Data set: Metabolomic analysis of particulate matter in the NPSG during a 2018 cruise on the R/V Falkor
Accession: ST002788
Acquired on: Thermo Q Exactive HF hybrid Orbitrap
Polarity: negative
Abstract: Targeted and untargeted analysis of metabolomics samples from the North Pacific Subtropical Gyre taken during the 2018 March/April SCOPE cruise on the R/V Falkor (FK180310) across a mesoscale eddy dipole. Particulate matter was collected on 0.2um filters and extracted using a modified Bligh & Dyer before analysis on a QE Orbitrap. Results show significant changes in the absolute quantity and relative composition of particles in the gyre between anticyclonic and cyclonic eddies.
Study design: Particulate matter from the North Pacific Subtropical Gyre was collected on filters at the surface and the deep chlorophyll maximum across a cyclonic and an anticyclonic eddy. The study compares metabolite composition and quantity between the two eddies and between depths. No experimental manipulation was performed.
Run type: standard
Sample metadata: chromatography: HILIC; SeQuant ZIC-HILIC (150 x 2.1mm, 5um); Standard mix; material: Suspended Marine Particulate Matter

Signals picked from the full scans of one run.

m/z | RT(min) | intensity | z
61.987 | 0.08 | 8.5e6 | -
107.035 | 0.08 | 8.0e6 | -
83.024 | 0.08 | 7.1e6 | -
68.013 | 0.08 | 3.5e6 | -
145.051 | 0.08 | 3.1e6 | -
122.035 | 0.08 | 3.0e6 | -
136.051 | 0.08 | 2.9e6 | -
131.035 | 0.08 | 2.5e6 | -
82.029 | 0.08 | 2.2e6 | -
157.051 | 0.08 | 1.5e6 | -
159.067 | 0.08 | 1.3e6 | -
171.067 | 0.08 | 1.3e6 | -
108.019 | 0.08 | 1.3e6 | -
99.925 | 0.08 | 1.3e6 | -
86.024 | 0.08 | 1.3e6 | -
98.024 | 0.08 | 1.1e6 | -
137.035 | 0.08 | 9.0e5 | -
72.992 | 0.08 | 6.9e5 | -
283.264 | 0.12 | 1.0e7 | 1
255.233 | 0.12 | 8.4e6 | 1
122.966 | 0.14 | 1.1e6 | -
162.959 | 0.14 | 6.8e5 | -
188.939 | 0.14 | 6.7e5 | -
116.927 | 0.16 | 1.5e7 | -
85.998 | 0.16 | 2.2e6 | -
117.928 | 0.16 | 1.7e6 | 1
114.933 | 0.16 | 8.5e5 | -
194.905 | 0.17 | 2.5e6 | -
60.983 | 0.17 | 8.9e5 | -
60.008 | 0.19 | 2.2e6 | -
60.967 | 0.19 | 6.6e5 | -
212.075 | 0.21 | 2.4e7 | 1
61.987 | 0.22 | 3.1e6 | -
61.000 | 0.24 | 1.0e6 | -
60.983 | 0.30 | 9.2e5 | -
83.024 | 0.40 | 2.2e6 | -
145.051 | 0.40 | 6.8e5 | -
60.983 | 0.45 | 1.0e6 | -
61.987 | 0.46 | 2.2e6 | -
107.035 | 0.48 | 1.4e6 | -
61.001 | 0.68 | 1.0e6 | -
60.983 | 0.89 | 1.0e6 | -
106.040 | 0.92 | 1.1e7 | 1
83.024 | 0.92 | 3.6e6 | -
109.040 | 0.92 | 2.4e6 | -
132.056 | 0.92 | 1.8e6 | -
91.029 | 0.92 | 1.6e6 | -
82.040 | 0.92 | 1.1e6 | -
65.013 | 0.92 | 1.1e6 | -
145.051 | 0.92 | 1.0e6 | -
82.029 | 0.92 | 9.3e5 | -
120.056 | 0.92 | 8.7e5 | -
68.013 | 0.92 | 8.3e5 | -
134.035 | 0.92 | 7.9e5 | -
92.024 | 0.92 | 7.7e5 | -
121.051 | 0.92 | 7.5e5 | -
136.051 | 0.92 | 7.5e5 | -
105.045 | 0.92 | 7.5e5 | -
123.055 | 0.92 | 6.7e5 | -
148.051 | 0.92 | 6.6e5 | -
60.983 | 1.03 | 1.1e6 | -
145.051 | 1.06 | 8.1e5 | -
156.012 | 1.09 | 1.5e6 | -
106.040 | 1.17 | 9.5e6 | 1
107.035 | 1.17 | 2.4e6 | -
60.967 | 1.17 | 8.8e5 | -
65.013 | 1.17 | 8.5e5 | -
61.017 | 1.17 | 7.8e5 | -
68.013 | 1.17 | 7.3e5 | -
121.051 | 1.17 | 6.6e5 | -
83.024 | 1.20 | 2.4e6 | -
109.040 | 1.20 | 1.9e6 | -
145.051 | 1.20 | 1.1e6 | -
82.040 | 1.20 | 9.4e5 | -
92.024 | 1.20 | 7.0e5 | -
60.967 | 1.32 | 8.5e5 | -
83.024 | 1.34 | 2.8e6 | -
82.040 | 1.34 | 1.0e6 | -
65.013 | 1.34 | 8.6e5 | -
92.024 | 1.34 | 7.6e5 | -
60.870 | 1.34 | 7.0e5 | -
60.983 | 1.51 | 9.2e5 | -
114.935 | 1.51 | 8.2e5 | -
255.046 | 1.51 | 7.3e5 | -
106.040 | 1.57 | 8.2e6 | -
83.024 | 1.57 | 2.6e6 | -
107.035 | 1.57 | 2.0e6 | -
109.040 | 1.57 | 1.6e6 | -
91.029 | 1.57 | 1.0e6 | -
145.051 | 1.57 | 8.2e5 | -
92.024 | 1.57 | 7.7e5 | -
82.040 | 1.57 | 7.7e5 | -
65.013 | 1.57 | 7.6e5 | -
82.029 | 1.57 | 7.6e5 | -
149.027 | 1.58 | 2.1e6 | 1
82.040 | 1.63 | 6.7e5 | -
199.170 | 1.65 | 9.6e5 | 1
116.927 | 1.66 | 1.6e6 | -
60.983 | 1.66 | 9.8e5 | -
61.001 | 1.68 | 1.1e6 | -
